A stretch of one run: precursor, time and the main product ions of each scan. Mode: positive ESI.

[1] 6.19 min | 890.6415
over 25%: 854.566, 840.549, 832.586, 782.565, 699.533 | 5 to 25%: 795.493, 671.502, 184.073 | up to 5%: 613.555

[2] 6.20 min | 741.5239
over 25%: 691.543, 690.540, 623.502, 184.073 | 5 to 25%: 600.505, 550.490, 549.489, 185.076

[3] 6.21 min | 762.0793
over 25%: 741.546, 691.543, 690.540, 623.502, 600.505, 184.072 | 5 to 25%: 577.514, 550.492, 549.484, 186.077, 185.075 | up to 5%: 599.496

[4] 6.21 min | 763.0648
over 25%: 741.554, 691.545, 690.547, 623.504, 600.507, 184.073 | 5 to 25%: 690.487, 577.523, 550.496, 549.491, 186.078, 185.076 | up to 5%: 599.509, 313.275

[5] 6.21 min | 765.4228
over 25%: 624.505, 623.502, 580.538 | 5 to 25%: 626.520, 626.333, 626.141, 625.949, 625.551 | up to 5%: 763.086, 626.161, 622.521, 355.283, 314.278, 313.274

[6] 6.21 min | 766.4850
over 25%: 625.509, 624.508, 623.505 | 5 to 25%: 581.542 | up to 5%: 580.539

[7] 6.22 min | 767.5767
over 25%: 626.513, 625.511, 624.507 | 5 to 25%: 623.507 | up to 5%: 582.545, 581.539

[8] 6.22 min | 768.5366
over 25%: 768.541, 627.517, 626.514, 625.510 | 5 to 25%: 624.510, 599.501 | up to 5%: 582.545

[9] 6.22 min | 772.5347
over 25%: 772.533, 768.540, 767.532, 627.513, 626.513, 625.508 | 5 to 25%: 624.509, 599.505, 388.262, 385.275

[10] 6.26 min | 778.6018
over 25%: 778.597, 623.506 | 5 to 25%: 720.557, 579.536, 184.073 | up to 5%: 764.529

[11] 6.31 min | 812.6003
over 25%: 748.560, 627.537 | 5 to 25%: 671.504, 341.307, 184.074 | up to 5%: 769.477, 607.514, 361.275, 359.260

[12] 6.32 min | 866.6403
over 25%: 858.606, 808.589, 725.553 | 5 to 25%: 184.074 | up to 5%: 681.575

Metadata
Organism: Mus musculus
Time: 1 year old
Genotype: wild type
Material: retinal tissue
Data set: Metabolomics Workbench ST000682 - GNPS - Retinal tissue knockout to study efflux of cholesterol (AGCA1/G1 double KO - TY and LysM cre) - part II
Repository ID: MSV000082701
